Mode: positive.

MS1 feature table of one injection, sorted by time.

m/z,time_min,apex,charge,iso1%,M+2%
335.272,13.99,3.8e1,-,-,-
439.388,13.99,4.0e1,-,-,-
421.346,13.99,3.8e1,-,-,-
158.966,13.99,3.1e1,-,-,-
702.529,14.00,1.0e2,1,51,-
445.320,14.00,3.8e1,-,-,-
485.383,14.00,3.0e1,-,-,-
410.358,14.01,6.7e1,-,-,-
468.389,14.01,4.5e1,-,-,-
436.383,14.01,4.5e1,-,-,-
407.332,14.01,3.3e1,-,-,-
542.429,14.01,3.2e1,-,-,-
450.402,14.02,4.8e1,-,-,-
747.549,14.02,4.2e1,-,-,-
438.381,14.03,7.6e1,-,-,-
454.371,14.03,5.5e1,-,-,-
462.398,14.03,3.4e1,-,-,-
658.503,14.04,1.3e2,-,-,-
424.371,14.04,7.0e1,-,-,-
186.977,14.04,6.5e1,-,-,-
154.970,14.04,3.4e1,-,-,-
424.377,14.05,7.0e1,-,-,-
615.483,14.05,5.5e1,-,-,-
180.949,14.05,4.8e1,-,-,-
396.334,14.05,4.5e1,-,-,-
366.315,14.05,3.8e1,-,-,-
394.341,14.05,3.7e1,-,-,-
158.962,14.05,3.3e1,-,-,-
746.548,14.06,8.5e1,-,-,-
659.508,14.06,5.4e1,-,-,-
628.495,14.06,3.5e1,-,-,-
476.418,14.06,3.3e1,-,-,-
408.360,14.07,5.4e1,-,-,-
702.527,14.09,1.1e2,-,-,-
484.384,14.09,6.9e1,-,-,-
575.414,14.09,3.3e1,-,-,-
440.356,14.10,7.5e1,-,-,-
572.439,14.10,6.1e1,-,-,-
462.392,14.10,4.2e1,-,-,-
570.453,14.10,1.3e2,-,-,-
102.506,14.10,1.2e2,-,-,-
438.390,14.10,1.0e2,-,-,-
466.430,14.10,5.1e1,-,-,-
498.402,14.10,4.8e1,-,-,-
475.392,14.11,3.6e1,-,-,-
464.417,14.12,3.8e1,-,-,-
483.405,14.12,3.6e1,-,-,-
488.396,14.12,3.4e1,-,-,-
394.347,14.12,3.3e1,-,-,-
834.606,14.13,3.7e1,-,-,-
104.504,14.14,5.7e1,-,-,-
747.559,14.14,4.2e1,-,-,-
614.478,14.15,1.4e2,1,40,-
143.918,14.15,3.7e1,-,-,-
125.961,14.15,3.0e1,-,-,-
571.457,14.16,5.5e1,-,-,-
448.383,14.16,3.3e1,-,-,-
379.304,14.16,3.3e1,-,-,-
527.429,14.16,4.7e1,-,-,-
174.959,14.16,3.7e1,-,-,-
401.278,14.16,3.2e1,-,-,-
123.955,14.16,3.1e1,-,-,-
422.359,14.17,4.3e1,-,-,-
482.401,14.18,1.1e2,-,-,-
356.381,14.18,6.1e1,-,-,-
142.987,14.18,3.3e1,-,-,-
436.386,14.19,4.7e1,-,-,-
243.879,14.19,3.8e1,-,-,-
440.347,14.20,7.1e1,-,-,-
151.950,14.21,9.8e1,-,-,-
512.403,14.21,5.2e1,-,-,-
377.318,14.21,3.8e1,-,-,-
412.383,14.21,3.4e1,-,-,-
449.382,14.21,3.0e1,-,-,-
182.956,14.21,1.0e2,1,16,-
452.402,14.21,9.4e1,-,-,-
153.949,14.21,8.4e1,-,-,-
465.390,14.21,5.9e1,-,-,-
496.417,14.22,6.1e1,-,-,-
284.906,14.22,4.8e1,-,-,-
498.390,14.22,4.7e1,-,-,-
487.366,14.22,4.6e1,-,-,-
121.959,14.22,4.2e1,-,-,-
526.427,14.23,1.3e2,-,-,-
438.388,14.23,1.0e2,-,-,-
746.552,14.23,7.9e1,1,42,-
186.974,14.23,6.2e1,-,-,-
443.330,14.23,5.8e1,-,-,-
790.586,14.23,5.2e1,-,-,-
540.435,14.23,4.2e1,-,-,-
445.324,14.23,4.1e1,-,-,-
165.987,14.23,3.6e1,-,-,-
480.441,14.23,3.1e1,-,-,-
379.301,14.23,3.0e1,-,-,-
462.400,14.24,5.2e1,-,-,-
421.351,14.24,4.6e1,-,-,-
475.402,14.24,4.1e1,-,-,-
190.976,14.24,3.7e1,-,-,-
102.126,14.25,3.8e1,-,-,-
192.976,14.25,3.1e1,-,-,-
661.222,14.26,8.5e1,-,-,-
410.343,14.26,7.5e1,-,-,-
572.449,14.26,5.8e1,-,-,-
377.322,14.26,4.1e1,-,-,-
143.919,14.26,3.9e1,-,-,-
490.432,14.26,3.4e1,-,-,-
450.400,14.27,6.3e1,-,-,-
408.357,14.27,5.9e1,-,-,-
512.410,14.27,4.5e1,-,-,-
575.419,14.27,3.0e1,-,-,-
482.394,14.27,9.7e1,-,-,-
703.530,14.27,4.7e1,-,-,-
145.955,14.27,3.5e1,-,-,-
492.438,14.28,3.9e1,-,-,-
121.958,14.28,3.6e1,-,-,-
366.316,14.28,3.6e1,-,-,-
114.014,14.28,3.2e1,-,-,-
186.978,14.29,5.7e1,-,-,-
440.419,14.29,3.6e1,-,-,-
409.353,14.29,3.3e1,-,-,-
223.986,14.30,5.5e1,-,-,-
476.419,14.30,5.1e1,-,-,-
527.423,14.30,4.3e1,-,-,-
556.441,14.30,4.1e1,-,-,-
379.300,14.31,4.2e1,-,-,-
394.339,14.31,3.3e1,-,-,-
438.382,14.32,1.0e2,-,-,-
440.355,14.32,6.8e1,-,-,-
464.411,14.32,5.2e1,-,-,-
573.462,14.32,3.0e1,-,-,-
424.368,14.32,6.0e1,-,-,-
492.446,14.32,4.5e1,-,-,-
491.425,14.32,3.1e1,-,-,-
380.318,14.32,3.0e1,-,-,-
460.378,14.32,2.9e1,-,-,-
141.983,14.33,7.0e1,-,-,-
408.364,14.33,4.9e1,-,-,-
529.445,14.34,4.9e1,-,-,-
451.394,14.34,4.2e1,-,-,-
377.313,14.34,3.3e1,-,-,-
422.371,14.35,4.1e1,-,-,-
586.467,14.35,3.8e1,-,-,-
494.449,14.35,3.0e1,-,-,-
180.951,14.36,5.1e1,-,-,-
143.921,14.36,3.1e1,-,-,-
427.383,14.37,4.5e1,-,-,-
556.432,14.37,4.0e1,-,-,-
186.976,14.38,6.9e1,-,-,-
615.486,14.38,5.0e1,-,-,-
410.355,14.39,6.5e1,-,-,-
445.328,14.39,4.2e1,-,-,-
335.269,14.40,4.8e1,-,-,-
401.290,14.40,4.2e1,-,-,-
102.128,14.40,3.6e1,-,-,-
444.348,14.40,3.0e1,-,-,-
439.393,14.41,4.4e1,-,-,-
628.491,14.41,4.0e1,-,-,-
462.391,14.41,4.0e1,-,-,-
513.399,14.41,3.3e1,-,-,-
165.989,14.41,3.0e1,-,-,-
475.403,14.42,5.2e1,-,-,-
180.954,14.42,5.0e1,-,-,-
454.433,14.42,4.6e1,-,-,-
426.396,14.42,4.5e1,-,-,-
509.404,14.43,3.8e1,-,-,-
438.388,14.43,1.0e2,-,-,-
478.431,14.43,6.3e1,-,-,-
462.404,14.43,4.5e1,-,-,-
540.428,14.43,4.3e1,-,-,-
449.378,14.43,3.8e1,-,-,-
564.540,14.43,3.2e1,-,-,-
482.403,14.44,9.9e1,-,-,-
527.427,14.44,5.1e1,-,-,-
422.358,14.44,4.8e1,-,-,-
423.349,14.44,3.9e1,-,-,-
176.951,14.44,3.4e1,-,-,-
474.390,14.44,3.3e1,-,-,-
494.465,14.44,3.0e1,-,-,-
484.380,14.45,9.1e1,-,-,-
536.506,14.45,3.1e1,-,-,-
464.418,14.46,6.5e1,-,-,-
578.559,14.46,3.4e1,-,-,-
507.454,14.46,3.1e1,-,-,-
113.015,14.47,5.6e1,-,-,-
453.403,14.47,4.4e1,-,-,-
357.254,14.47,3.3e1,-,-,-
142.991,14.47,3.3e1,-,-,-
485.378,14.48,5.1e1,-,-,-
615.479,14.48,4.0e1,-,-,-
616.462,14.49,3.3e1,-,-,-
447.363,14.49,3.3e1,-,-,-
435.366,14.49,3.0e1,-,-,-
440.347,14.49,6.3e1,-,-,-
410.343,14.49,6.3e1,-,-,-
572.436,14.49,6.2e1,-,-,-
502.430,14.49,4.5e1,-,-,-
580.566,14.49,3.0e1,-,-,-
427.379,14.50,6.5e1,-,-,-
419.336,14.50,4.2e1,-,-,-
379.298,14.50,3.8e1,-,-,-
